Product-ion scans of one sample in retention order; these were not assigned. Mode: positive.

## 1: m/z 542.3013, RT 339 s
Ion m/z = 483.2294 104.1027 484.2343 146.9755 542.2997 337.2601 184.0656 485.2341 338.2653
Height = 100 31 23 22 15 13 8 4 4

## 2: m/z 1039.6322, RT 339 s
Ion m/z = 520.3204 521.3230 184.0661 104.1026 1039.6332 502.3096
Height = 100 27 23 12 10 5

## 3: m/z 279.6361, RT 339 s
Ion m/z = 184.0651 162.9400 104.1037 136.9248 112.9859 180.9499 124.9941 118.9160 154.9342 198.9603 210.9582 192.9493 166.0581 135.9162
Height = 100 60 44 39 37 36 27 26 22 21 20 19 17 15

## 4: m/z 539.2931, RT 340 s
Ion m/z = 483.2294 104.1030 146.9753 337.2604 502.3094 484.2303 184.0664 473.1794 319.1813 337.1911 455.1682
Height = 100 52 24 18 12 12 10 10 6 4 4

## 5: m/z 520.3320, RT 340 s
Ion m/z = 184.0703 104.1048 520.3289 124.9970 185.0724
Height = 100 24 17 9 7

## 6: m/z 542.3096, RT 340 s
Ion m/z = 483.2371 104.1041 484.2397 146.9781 184.0690 542.3093 337.2654 485.2423
Height = 100 29 26 25 20 17 12 6

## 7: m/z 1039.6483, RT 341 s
Ion m/z = 520.3270 184.0689 521.3303 104.1040 542.3100 1039.6464 502.3174 522.3320
Height = 100 28 26 18 8 6 6 6

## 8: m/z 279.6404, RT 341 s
Ion m/z = 184.0674 162.9427 166.0583 124.9939 104.1050 136.9283 180.9526 112.9886 154.9358 118.9174 210.9652 130.9965 240.0927 180.9046
Height = 100 64 36 31 29 27 26 26 24 23 18 15 12 11

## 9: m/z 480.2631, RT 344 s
Ion m/z = 337.2655 339.2811 184.0663 104.1087 338.2707 121.0956 306.2747 109.0985 478.3190 308.2862 124.9997 461.2215 340.2902 151.1102
Height = 100 44 18 17 14 13 13 13 12 11 10 8 8 8

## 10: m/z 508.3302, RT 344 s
Ion m/z = 184.0699 337.2672 104.1048 508.3320 124.9969 325.2658 338.2709 185.0720 490.3204 155.0081
Height = 100 27 21 19 8 7 7 7 7 5

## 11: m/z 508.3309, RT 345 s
Ion m/z = 184.0695 337.2660 104.1048 508.3288 185.0730 124.9956 325.2666 338.2708 155.0060
Height = 100 20 18 16 7 6 5 5 4

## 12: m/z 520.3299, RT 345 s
Ion m/z = 184.0698 104.1040 520.3293 146.9780 124.9982 313.2661 459.2395 185.0719 337.2657 166.0586 502.3191
Height = 100 21 14 9 9 7 7 6 4 4 4

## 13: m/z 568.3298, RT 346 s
Ion m/z = 184.0692 104.1049 124.9956 568.3275 185.0721 146.9775 186.0737
Height = 100 34 15 14 7 5 5

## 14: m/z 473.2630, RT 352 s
Ion m/z = 433.2292 313.2697 195.0000 184.0723 449.1940 192.9536 434.2313 415.2183 467.2012 308.9406 136.9300 176.9931 210.9634 120.9650
Height = 100 38 17 14 14 11 11 10 10 9 7 7 7 6

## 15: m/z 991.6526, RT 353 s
Ion m/z = 496.3317 497.3333 184.0699 991.6523 104.1048 478.3187 498.3346
Height = 100 30 27 19 13 6 5

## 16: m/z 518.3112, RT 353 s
Ion m/z = 459.2388 104.1044 313.2666 460.2412 146.9782 518.3100 184.0686 314.2703
Height = 100 31 22 22 18 13 7 5

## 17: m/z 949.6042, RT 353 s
Ion m/z = 496.3290 497.3319 184.0692 104.1047 478.3167
Height = 100 23 21 10 5

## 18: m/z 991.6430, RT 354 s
Ion m/z = 496.3270 497.3278 184.0682 991.6407 104.1038 478.3132 498.3288 497.0557
Height = 100 75 47 30 27 17 11 5

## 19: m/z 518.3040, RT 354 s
Ion m/z = 459.2328 104.1032 313.2626 460.2352 146.9766 518.3039 314.2661 184.0666
Height = 100 28 23 19 17 11 5 4

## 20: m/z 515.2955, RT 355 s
Ion m/z = 459.2322 104.1034 313.2621 146.9761 478.3128 460.2347 162.9401 184.0665 415.2090 515.2952
Height = 100 41 27 20 11 10 6 6 5 4

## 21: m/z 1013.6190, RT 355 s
Ion m/z = 518.3036 104.1030 459.2322 519.3060 1013.6190 496.3209 460.2358 520.3127 763.4545 515.7968 515.2949 105.1063 1011.1142 184.0670
Height = 100 54 35 27 15 9 7 7 6 6 5 5 4 4

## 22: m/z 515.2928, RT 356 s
Ion m/z = 459.2295 104.1024 313.2604 146.9753 478.3088 460.2325 162.9398 184.0661 314.2635 180.9500
Height = 100 50 30 21 13 11 9 8 4 4

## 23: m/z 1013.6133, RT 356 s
Ion m/z = 518.3013 104.1028 459.2286 519.3038 1013.6117 496.3204 460.2339 520.3085 510.3339 184.0656 105.1060
Height = 100 43 35 25 13 11 8 7 5 5 5

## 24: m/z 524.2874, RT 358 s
Ion m/z = 339.2818 340.2852 155.0065 173.0173 265.2464 352.2763 98.9815 184.0683
Height = 100 20 19 11 11 10 7 6

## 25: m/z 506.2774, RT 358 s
Ion m/z = 365.2611 366.2643 363.2817 184.0683 313.2666 364.2831 104.1025 306.2687 107.0817 109.0980 367.2694 195.0000 124.9971 176.9894
Height = 100 26 17 15 11 9 7 7 6 6 6 5 5 5

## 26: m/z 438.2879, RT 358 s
Ion m/z = 266.2783 267.2825 284.2896 155.0068 184.0693 364.2535 420.2742 299.2974 185.9515 185.0284 124.9951 188.0119 170.9078 307.1663
Height = 100 18 18 9 8 7 7 6 6 6 5 5 5 5

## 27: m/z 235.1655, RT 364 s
Ion m/z = 179.1036 235.1647 180.1066 219.1343 123.0399 135.0782 220.1326 163.0722
Height = 100 90 17 10 8 5 5 4

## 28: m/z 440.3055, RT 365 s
Ion m/z = 266.2794 267.2827 284.2888 438.2874 364.2552 155.0080 420.2782 285.2943 268.2887 98.9823
Height = 100 37 28 10 10 10 8 8 6 4

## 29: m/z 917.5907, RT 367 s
Ion m/z = 480.3046 339.2866 438.2939 481.3071 462.2935 340.2891 439.2966 266.2815 284.2916 419.2511 420.2818 308.2919 463.2968 216.0606
Height = 100 100 60 22 22 22 13 13 9 8 7 6 6 5

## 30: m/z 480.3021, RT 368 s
Ion m/z = 339.2830 340.2856 308.2881 155.0065 309.2906
Height = 100 21 19 5 4

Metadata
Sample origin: Homo sapiens
MS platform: maXis
Sample: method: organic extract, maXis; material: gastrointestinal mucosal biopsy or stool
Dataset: Human dataset
MassIVE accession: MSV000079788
